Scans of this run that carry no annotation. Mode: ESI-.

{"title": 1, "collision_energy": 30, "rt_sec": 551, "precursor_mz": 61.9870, "peaks": [[61.9870,1000]]}

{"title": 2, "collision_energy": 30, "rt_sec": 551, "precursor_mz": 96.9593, "peaks": [[78.9578,1000]]}

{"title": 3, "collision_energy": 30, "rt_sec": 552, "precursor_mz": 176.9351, "peaks": [[78.9577,1000],[158.9248,311],[176.9355,304]]}

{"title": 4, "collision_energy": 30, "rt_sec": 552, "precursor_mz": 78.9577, "peaks": [[78.9578,1000]]}

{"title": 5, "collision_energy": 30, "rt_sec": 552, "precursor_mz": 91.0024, "peaks": [[77.0660,851],[85.0798,1000]]}

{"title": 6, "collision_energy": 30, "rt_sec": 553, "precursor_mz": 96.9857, "peaks": [[78.9577,1000]]}

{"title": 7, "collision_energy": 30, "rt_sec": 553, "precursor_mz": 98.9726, "peaks": [[78.9577,349],[80.9620,1000],[98.9726,220]]}

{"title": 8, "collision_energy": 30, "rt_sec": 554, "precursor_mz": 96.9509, "peaks": [[78.9577,1000]]}

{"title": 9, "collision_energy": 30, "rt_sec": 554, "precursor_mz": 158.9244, "peaks": [[78.9578,399],[158.9245,1000]]}

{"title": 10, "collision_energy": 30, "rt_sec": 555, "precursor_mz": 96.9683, "peaks": [[78.9578,1000],[96.9684,160]]}

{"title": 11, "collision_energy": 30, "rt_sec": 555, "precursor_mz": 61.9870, "peaks": [[61.9870,1000]]}

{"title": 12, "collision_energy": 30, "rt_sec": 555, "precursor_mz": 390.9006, "peaks": [[96.9684,351],[113.0345,114],[131.0451,1000],[176.9353,233],[194.9462,537],[203.0669,392],[213.7638,178],[273.9644,31],[293.0992,208],[346.1505,31]]}

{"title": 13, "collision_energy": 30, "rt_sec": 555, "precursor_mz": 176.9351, "peaks": [[78.9578,1000],[158.9246,332],[176.9352,346]]}

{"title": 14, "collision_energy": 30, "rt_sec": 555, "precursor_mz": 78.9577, "peaks": [[62.9628,5],[78.9577,1000]]}

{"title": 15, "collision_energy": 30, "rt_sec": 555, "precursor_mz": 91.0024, "peaks": [[61.8552,1000],[61.9282,916]]}

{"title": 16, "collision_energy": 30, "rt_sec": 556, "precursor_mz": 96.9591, "peaks": [[78.9578,1000],[96.9590,28]]}

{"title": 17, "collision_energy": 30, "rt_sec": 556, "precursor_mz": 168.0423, "peaks": [[78.9578,1000],[168.0425,78]]}

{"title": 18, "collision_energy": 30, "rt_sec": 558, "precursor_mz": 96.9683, "peaks": [[78.9578,1000],[96.9684,165]]}

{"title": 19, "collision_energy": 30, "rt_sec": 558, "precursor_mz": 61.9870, "peaks": [[61.9870,1000]]}

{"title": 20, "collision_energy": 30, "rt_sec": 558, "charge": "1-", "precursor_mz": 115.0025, "peaks": [[71.0126,1000],[80.3013,104],[80.7202,104],[87.9148,114],[94.0424,96],[100.6698,109]]}

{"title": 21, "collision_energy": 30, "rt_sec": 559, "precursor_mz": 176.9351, "peaks": [[78.9578,1000],[158.9245,320],[176.9352,324]]}

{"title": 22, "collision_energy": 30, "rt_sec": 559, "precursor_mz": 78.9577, "peaks": [[62.9628,5],[78.9578,1000]]}

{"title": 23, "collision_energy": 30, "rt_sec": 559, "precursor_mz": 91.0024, "peaks": [[52.1025,809],[61.7418,799],[70.2922,925],[74.0950,1000],[77.2303,953],[83.2096,845],[88.9902,911]]}

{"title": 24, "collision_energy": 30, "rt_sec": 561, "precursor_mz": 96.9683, "peaks": [[78.9577,1000],[96.9684,151]]}

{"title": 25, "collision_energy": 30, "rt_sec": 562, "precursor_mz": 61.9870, "peaks": [[61.9870,1000]]}

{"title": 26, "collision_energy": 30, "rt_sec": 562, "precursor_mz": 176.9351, "peaks": [[59.0125,23],[78.9578,1000],[158.9245,327],[176.9352,321]]}

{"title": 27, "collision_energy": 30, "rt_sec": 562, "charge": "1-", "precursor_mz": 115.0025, "peaks": [[63.2343,54],[71.0126,1000],[73.7443,51],[92.8943,53],[115.0025,75]]}

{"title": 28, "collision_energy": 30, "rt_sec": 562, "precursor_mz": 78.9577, "peaks": [[78.9578,1000]]}

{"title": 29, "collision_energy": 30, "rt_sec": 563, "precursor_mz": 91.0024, "peaks": [[62.3218,896],[72.7406,1000]]}

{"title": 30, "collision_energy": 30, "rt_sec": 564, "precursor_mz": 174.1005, "peaks": [[131.0815,346],[132.0853,1000],[157.0808,54]]}

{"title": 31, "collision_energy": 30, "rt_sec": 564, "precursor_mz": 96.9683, "peaks": [[78.9577,1000],[96.9684,153]]}

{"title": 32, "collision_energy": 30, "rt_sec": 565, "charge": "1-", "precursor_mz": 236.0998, "peaks": [[61.9870,1000]]}

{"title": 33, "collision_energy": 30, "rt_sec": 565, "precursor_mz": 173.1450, "peaks": [[131.0815,1000],[156.0769,49]]}

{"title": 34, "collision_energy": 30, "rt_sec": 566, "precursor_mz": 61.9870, "peaks": [[61.9870,1000]]}

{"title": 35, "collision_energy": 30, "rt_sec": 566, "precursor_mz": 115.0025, "peaks": [[53.4649,39],[71.0126,1000],[73.5308,40],[115.0024,78]]}

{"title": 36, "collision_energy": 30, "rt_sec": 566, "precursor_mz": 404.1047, "peaks": [[61.9870,1000],[78.9578,36]]}

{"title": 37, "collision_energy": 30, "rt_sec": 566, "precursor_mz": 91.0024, "peaks": [[89.7913,441],[91.0286,1000]]}

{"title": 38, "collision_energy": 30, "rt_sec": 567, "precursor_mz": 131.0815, "peaks": [[83.0604,18],[131.0815,1000]]}

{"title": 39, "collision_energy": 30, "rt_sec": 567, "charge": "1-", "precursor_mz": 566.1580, "peaks": [[61.9870,1000]]}

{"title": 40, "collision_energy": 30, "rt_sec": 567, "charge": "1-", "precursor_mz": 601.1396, "peaks": [[78.9578,258],[96.9684,1000],[601.1389,54]]}

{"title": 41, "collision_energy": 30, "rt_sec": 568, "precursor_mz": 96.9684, "peaks": [[78.9578,1000],[96.9684,154]]}

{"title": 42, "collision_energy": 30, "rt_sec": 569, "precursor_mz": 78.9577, "peaks": [[78.9577,1000]]}

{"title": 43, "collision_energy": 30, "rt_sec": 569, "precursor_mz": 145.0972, "peaks": [[70.1623,13],[87.2224,13],[97.4320,14],[139.3214,15],[145.0972,1000]]}

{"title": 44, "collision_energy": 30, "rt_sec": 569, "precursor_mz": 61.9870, "peaks": [[61.9870,1000]]}

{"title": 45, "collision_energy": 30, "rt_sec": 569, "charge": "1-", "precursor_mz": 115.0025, "peaks": [[71.0126,1000],[75.4438,29],[79.9463,30],[83.8523,30],[95.7946,29],[115.0026,125]]}

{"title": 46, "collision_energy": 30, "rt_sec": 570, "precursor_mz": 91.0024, "peaks": [[50.4177,930],[84.3783,1000]]}

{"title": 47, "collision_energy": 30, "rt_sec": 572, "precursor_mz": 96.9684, "peaks": [[78.9578,1000],[96.9684,155]]}

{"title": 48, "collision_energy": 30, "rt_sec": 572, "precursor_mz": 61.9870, "peaks": [[61.9870,1000]]}

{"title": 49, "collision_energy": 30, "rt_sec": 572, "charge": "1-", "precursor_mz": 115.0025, "peaks": [[50.4981,30],[62.7302,32],[71.0125,1000],[95.5216,35],[97.1769,33],[115.0026,69]]}

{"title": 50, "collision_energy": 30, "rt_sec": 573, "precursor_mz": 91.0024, "peaks": [[54.0962,858],[72.7562,1000]]}

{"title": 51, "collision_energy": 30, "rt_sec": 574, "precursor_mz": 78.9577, "peaks": [[78.9578,1000]]}

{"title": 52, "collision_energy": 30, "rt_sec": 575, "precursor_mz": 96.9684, "peaks": [[78.9578,1000],[96.9684,160]]}

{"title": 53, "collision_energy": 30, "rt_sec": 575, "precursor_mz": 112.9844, "peaks": [[64.9813,854],[69.6674,857],[77.7093,693],[101.6413,1000]]}

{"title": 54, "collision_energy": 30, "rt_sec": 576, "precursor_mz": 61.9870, "peaks": [[61.9870,1000]]}

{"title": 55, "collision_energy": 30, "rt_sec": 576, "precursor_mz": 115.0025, "peaks": [[71.0125,1000],[75.4071,72],[113.0489,58],[115.0022,107]]}

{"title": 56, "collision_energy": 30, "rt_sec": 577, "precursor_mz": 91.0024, "peaks": [[53.6551,936],[59.8100,1000],[62.6147,980]]}

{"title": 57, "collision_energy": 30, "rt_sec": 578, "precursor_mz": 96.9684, "peaks": [[78.9578,1000],[96.9684,149]]}

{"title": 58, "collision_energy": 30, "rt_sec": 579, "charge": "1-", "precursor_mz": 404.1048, "peaks": [[61.9870,1000]]}

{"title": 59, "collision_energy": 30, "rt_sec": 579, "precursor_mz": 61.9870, "peaks": [[61.9870,1000]]}

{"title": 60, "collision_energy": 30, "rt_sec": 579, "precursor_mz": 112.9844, "peaks": [[55.0859,710],[85.0284,1000]]}

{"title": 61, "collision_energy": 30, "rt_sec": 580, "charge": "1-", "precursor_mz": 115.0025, "peaks": [[56.1446,52],[69.2932,57],[71.0125,1000],[87.3788,50],[115.0017,76]]}

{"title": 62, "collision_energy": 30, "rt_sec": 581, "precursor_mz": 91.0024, "peaks": [[59.0177,1000]]}

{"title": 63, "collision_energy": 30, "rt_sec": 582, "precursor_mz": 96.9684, "peaks": [[78.9578,1000],[96.9684,161]]}

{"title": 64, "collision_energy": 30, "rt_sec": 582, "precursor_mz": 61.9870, "peaks": [[61.9870,1000]]}

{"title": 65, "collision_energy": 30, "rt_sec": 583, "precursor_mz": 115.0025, "peaks": [[71.0125,1000],[73.8762,56],[115.0027,65]]}

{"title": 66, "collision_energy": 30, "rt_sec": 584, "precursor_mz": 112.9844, "peaks": [[52.2202,118],[53.3999,111],[79.9562,1000]]}

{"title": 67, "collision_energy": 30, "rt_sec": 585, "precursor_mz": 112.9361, "peaks": [[68.9945,7],[79.9561,140],[85.0282,8],[112.9361,1000]]}

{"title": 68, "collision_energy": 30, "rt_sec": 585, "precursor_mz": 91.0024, "peaks": [[62.5535,1000],[69.0240,940],[88.7920,981]]}

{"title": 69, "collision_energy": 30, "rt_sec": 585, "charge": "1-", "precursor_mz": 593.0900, "peaks": [[152.9949,179],[241.0121,87],[333.0594,1000]]}

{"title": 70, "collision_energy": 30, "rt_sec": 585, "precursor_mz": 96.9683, "peaks": [[78.9578,1000],[96.9684,154]]}

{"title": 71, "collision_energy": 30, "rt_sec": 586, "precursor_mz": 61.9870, "peaks": [[61.9870,1000]]}

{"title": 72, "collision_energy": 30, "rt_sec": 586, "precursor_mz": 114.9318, "peaks": [[65.9571,6],[71.0126,73],[79.9560,81],[81.9519,68],[114.9319,1000]]}

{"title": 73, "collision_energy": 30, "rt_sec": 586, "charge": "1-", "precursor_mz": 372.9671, "peaks": [[112.9361,1000]]}

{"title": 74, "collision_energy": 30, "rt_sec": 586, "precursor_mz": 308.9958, "peaks": [[87.9730,33],[112.9361,1000],[113.0230,56],[192.8971,32]]}

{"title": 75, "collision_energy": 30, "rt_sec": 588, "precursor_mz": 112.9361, "peaks": [[79.9561,129],[112.9361,1000]]}

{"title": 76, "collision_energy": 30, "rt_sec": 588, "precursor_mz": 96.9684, "peaks": [[78.9578,1000],[96.9684,146]]}

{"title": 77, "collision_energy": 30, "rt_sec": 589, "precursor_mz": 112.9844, "peaks": [[79.9561,1000],[87.9050,32]]}

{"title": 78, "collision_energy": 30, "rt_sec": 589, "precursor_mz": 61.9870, "peaks": [[61.9870,1000]]}

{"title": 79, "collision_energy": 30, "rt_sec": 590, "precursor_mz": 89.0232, "peaks": [[58.7800,229],[59.0127,308],[78.3570,209],[89.0231,1000]]}

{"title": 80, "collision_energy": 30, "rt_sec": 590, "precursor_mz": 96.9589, "peaks": [[78.9578,1000],[96.9589,298]]}

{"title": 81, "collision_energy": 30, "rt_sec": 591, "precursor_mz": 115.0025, "peaks": [[68.2329,54],[71.0126,1000],[89.7685,54],[94.9633,59],[107.6662,56]]}

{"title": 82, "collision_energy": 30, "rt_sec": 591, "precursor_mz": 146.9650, "peaks": [[57.0331,45],[61.9871,1000],[85.0281,148],[87.0073,222]]}

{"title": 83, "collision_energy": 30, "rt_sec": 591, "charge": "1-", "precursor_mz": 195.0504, "peaks": [[96.9588,1000]]}

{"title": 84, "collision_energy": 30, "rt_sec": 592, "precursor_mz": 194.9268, "peaks": [[96.9588,1000]]}

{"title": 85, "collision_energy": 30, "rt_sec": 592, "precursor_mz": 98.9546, "peaks": [[81.9519,59],[98.9548,1000]]}

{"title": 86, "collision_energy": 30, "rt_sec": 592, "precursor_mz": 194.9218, "peaks": [[96.9589,1000]]}

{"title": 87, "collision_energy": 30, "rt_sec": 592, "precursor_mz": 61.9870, "peaks": [[61.9870,1000]]}

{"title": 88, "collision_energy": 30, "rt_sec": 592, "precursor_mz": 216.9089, "peaks": [[96.9589,1000],[216.9091,39]]}

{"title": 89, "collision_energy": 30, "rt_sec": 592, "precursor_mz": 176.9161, "peaks": [[96.9589,1000],[176.9157,57]]}

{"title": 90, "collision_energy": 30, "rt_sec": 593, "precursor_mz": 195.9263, "peaks": [[96.9589,1000],[97.9579,768],[195.9268,32]]}

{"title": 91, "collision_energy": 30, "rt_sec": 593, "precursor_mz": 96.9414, "peaks": [[79.9561,1000]]}

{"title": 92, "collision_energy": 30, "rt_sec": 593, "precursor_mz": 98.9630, "peaks": [[81.9519,324],[98.9629,1000]]}

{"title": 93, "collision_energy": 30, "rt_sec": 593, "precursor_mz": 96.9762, "peaks": [[79.9560,1000]]}

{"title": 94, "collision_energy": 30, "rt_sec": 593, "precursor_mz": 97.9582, "peaks": [[80.9555,58],[97.9579,1000]]}

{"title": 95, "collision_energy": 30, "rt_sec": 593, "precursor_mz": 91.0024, "peaks": [[54.2006,1000]]}

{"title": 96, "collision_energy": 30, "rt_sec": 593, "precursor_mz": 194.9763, "peaks": [[96.9589,1000]]}

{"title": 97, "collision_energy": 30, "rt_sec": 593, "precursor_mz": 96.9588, "peaks": [[79.9561,58],[96.9589,1000]]}

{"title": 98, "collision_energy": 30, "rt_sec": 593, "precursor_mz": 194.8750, "peaks": [[96.9588,1000]]}

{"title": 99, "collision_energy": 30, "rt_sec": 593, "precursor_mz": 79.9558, "peaks": [[79.9560,1000]]}

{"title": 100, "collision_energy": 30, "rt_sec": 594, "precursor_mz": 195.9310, "peaks": [[96.9589,1000],[97.9579,724],[195.9272,26]]}

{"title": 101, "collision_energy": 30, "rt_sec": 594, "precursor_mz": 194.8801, "peaks": [[96.9588,1000]]}

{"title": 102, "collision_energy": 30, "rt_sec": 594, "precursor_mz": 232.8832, "peaks": [[96.9588,1000]]}

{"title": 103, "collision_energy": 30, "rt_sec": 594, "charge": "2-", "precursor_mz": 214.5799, "peaks": [[53.6616,1000],[66.9647,952],[78.6189,948],[256.4002,832]]}

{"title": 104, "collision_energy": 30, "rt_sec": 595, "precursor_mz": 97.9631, "peaks": [[80.9555,1000],[80.9603,166]]}

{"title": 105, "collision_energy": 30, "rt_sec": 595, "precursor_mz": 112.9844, "peaks": [[74.8541,635],[79.9564,981],[83.2284,615],[85.0282,1000],[94.3052,647],[101.4946,631]]}

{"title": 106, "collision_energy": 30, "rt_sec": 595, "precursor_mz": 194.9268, "peaks": [[96.9589,1000]]}

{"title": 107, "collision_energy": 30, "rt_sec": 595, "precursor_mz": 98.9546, "peaks": [[81.9519,54],[98.9548,1000]]}

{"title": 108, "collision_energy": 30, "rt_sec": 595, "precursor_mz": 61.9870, "peaks": [[61.9870,1000]]}

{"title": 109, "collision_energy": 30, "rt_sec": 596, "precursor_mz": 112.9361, "peaks": [[50.1318,66],[51.1470,82],[52.6125,66],[55.9678,86],[59.2246,78],[79.9559,125],[112.9361,1000]]}

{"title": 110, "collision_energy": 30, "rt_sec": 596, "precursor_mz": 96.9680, "peaks": [[78.9579,165],[79.9561,1000]]}

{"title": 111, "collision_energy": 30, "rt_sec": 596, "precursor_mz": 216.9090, "peaks": [[96.9588,1000],[216.9092,42]]}

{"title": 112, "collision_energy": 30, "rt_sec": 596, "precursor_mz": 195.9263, "peaks": [[96.9588,1000],[97.9579,714],[195.9274,29]]}

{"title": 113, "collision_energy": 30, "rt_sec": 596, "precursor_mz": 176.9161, "peaks": [[96.9588,1000],[176.9158,51]]}

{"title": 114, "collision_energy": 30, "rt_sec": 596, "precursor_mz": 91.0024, "peaks": [[54.2071,759],[57.3725,942],[59.7373,1000]]}

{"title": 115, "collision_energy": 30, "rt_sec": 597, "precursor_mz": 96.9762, "peaks": [[78.9578,183],[79.9561,1000]]}

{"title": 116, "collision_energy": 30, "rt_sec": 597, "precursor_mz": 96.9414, "peaks": [[78.9578,216],[79.9561,1000]]}

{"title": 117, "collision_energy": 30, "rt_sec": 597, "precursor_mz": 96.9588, "peaks": [[78.9578,16],[79.9561,60],[96.9589,1000]]}

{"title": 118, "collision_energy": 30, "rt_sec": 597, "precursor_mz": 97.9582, "peaks": [[57.5810,10],[80.9553,46],[97.9579,1000]]}

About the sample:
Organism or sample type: Arabidopsis thaliana
Instrument: Thermo Q Exactive HF hybrid Orbitrap
Preparation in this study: Lyophilized tissue extracted with methanol/MTBE/water; lipids on CSH C18 positive mode, polar metabolites on BEH amide HILIC in positive and negative mode, Thermo Q Exactive HF.
Run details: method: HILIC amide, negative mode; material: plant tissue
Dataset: Arabidopsis Nit1 knockout metabolomics
Accession: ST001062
